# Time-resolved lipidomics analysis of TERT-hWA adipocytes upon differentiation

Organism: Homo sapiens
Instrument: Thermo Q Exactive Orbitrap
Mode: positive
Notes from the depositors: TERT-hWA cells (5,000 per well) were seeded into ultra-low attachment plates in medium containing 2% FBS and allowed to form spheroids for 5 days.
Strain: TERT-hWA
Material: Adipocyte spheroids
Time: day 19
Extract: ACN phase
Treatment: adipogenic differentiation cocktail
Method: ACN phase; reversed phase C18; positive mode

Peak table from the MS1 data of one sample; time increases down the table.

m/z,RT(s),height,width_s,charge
604.7908,1441,5.0e4,53,-
400.2975,1441,4.8e4,56,-
322.2229,1441,4.5e4,26,-
427.2462,1444,5.4e4,53,-
301.9884,1444,4.9e4,40,-
638.6571,1444,4.7e4,42,-
359.8593,1444,4.6e4,37,-
674.7753,1444,4.3e4,21,-
291.1938,1447,5.7e4,42,-
316.2123,1447,5.5e4,26,-
514.8763,1447,4.5e4,19,-
548.8293,1449,1.2e5,911,-
310.2006,1449,6.9e4,324,-
352.2342,1449,5.5e4,42,-
560.4239,1449,5.1e4,37,-
407.2796,1449,4.9e4,85,-
344.0352,1449,4.8e4,19,-
635.8804,1449,4.4e4,42,-
462.1473,1452,7.3e4,173,-
464.2936,1452,6.1e4,64,-
357.2040,1452,5.3e4,58,-
480.1587,1452,5.2e4,29,-
349.2372,1452,4.8e4,80,-
385.2929,1452,4.7e4,32,-
307.3041,1455,5.2e4,24,-
363.3112,1457,4.2e4,13,-
421.8892,1457,4.0e4,34,-
311.2948,1460,4.8e4,64,-
367.2102,1460,4.3e4,24,-
391.2584,1463,4.3e4,37,-
328.2485,1465,5.1e4,74,-
688.5214,1471,4.3e4,32,-
253.1208,1476,5.1e4,40,-
304.2125,1476,4.3e4,19,-
585.4776,1479,4.6e4,35,-
353.2306,1479,4.4e4,37,-
341.2671,1484,5.5e4,80,-
514.8765,1484,5.2e4,42,-
305.2455,1487,8.6e4,587,-
488.9564,1487,8.0e4,571,-
341.9306,1487,4.2e4,29,-
355.1735,1489,4.5e4,27,-
279.1941,1489,4.1e4,29,-
298.2459,1492,6.2e4,98,-
460.3062,1492,4.5e4,34,-
344.1859,1497,5.4e4,29,-
380.2285,1497,4.9e4,40,-
310.9134,1497,4.7e4,32,-
421.8892,1497,4.7e4,29,-
614.8197,1500,1.5e5,914,-
441.2108,1500,5.2e4,82,-
286.1653,1500,4.9e4,53,-
507.8604,1500,4.4e4,13,-
405.2644,1500,4.3e4,19,-
456.2304,1502,5.0e4,56,-
353.1941,1502,4.8e4,167,-
406.2810,1502,4.4e4,16,-
374.3272,1508,5.4e4,40,-
560.4238,1508,5.1e4,19,-
616.8167,1510,1.1e5,882,-
845.8011,1510,5.5e4,85,-
665.4617,1513,5.7e4,61,-
329.2304,1513,5.1e4,59,-
301.1635,1516,6.4e4,295,-
327.3821,1516,5.4e4,98,-
287.1477,1516,4.5e4,24,-
263.1634,1516,4.5e4,24,-
626.2127,1518,7.2e4,125,-
439.8727,1518,6.0e4,130,-
296.2074,1518,4.2e4,24,-
422.3270,1521,1.6e5,777,-
556.9443,1521,6.3e4,422,-
339.1785,1521,5.4e4,101,-
279.1943,1521,4.9e4,29,-
555.4667,1521,4.9e4,37,-
322.2957,1524,4.9e4,48,-
322.2231,1524,4.8e4,24,-
297.2793,1526,5.1e4,40,-
378.3215,1526,4.9e4,32,-
346.0323,1526,4.6e4,27,-
276.2620,1526,4.5e4,37,-
273.1392,1529,6.1e4,48,-
601.4722,1529,5.5e4,83,-
252.0507,1529,5.3e4,74,-
289.1776,1529,5.0e4,59,-
429.3196,1532,5.6e4,37,-
369.2980,1532,5.2e4,45,-
406.2806,1532,4.0e4,19,-
672.5266,1534,5.1e4,43,-
563.8226,1534,5.1e4,19,-
339.2889,1534,4.8e4,32,-
307.3042,1534,4.7e4,24,-
272.2225,1537,6.7e4,1247,-
402.3584,1537,5.6e4,51,-
355.2896,1540,6.0e4,24,-
327.3821,1540,5.2e4,43,-
258.2069,1540,5.1e4,75,-
253.1208,1540,4.6e4,35,-
359.8593,1542,5.1e4,24,-
330.2641,1545,6.1e4,157,-
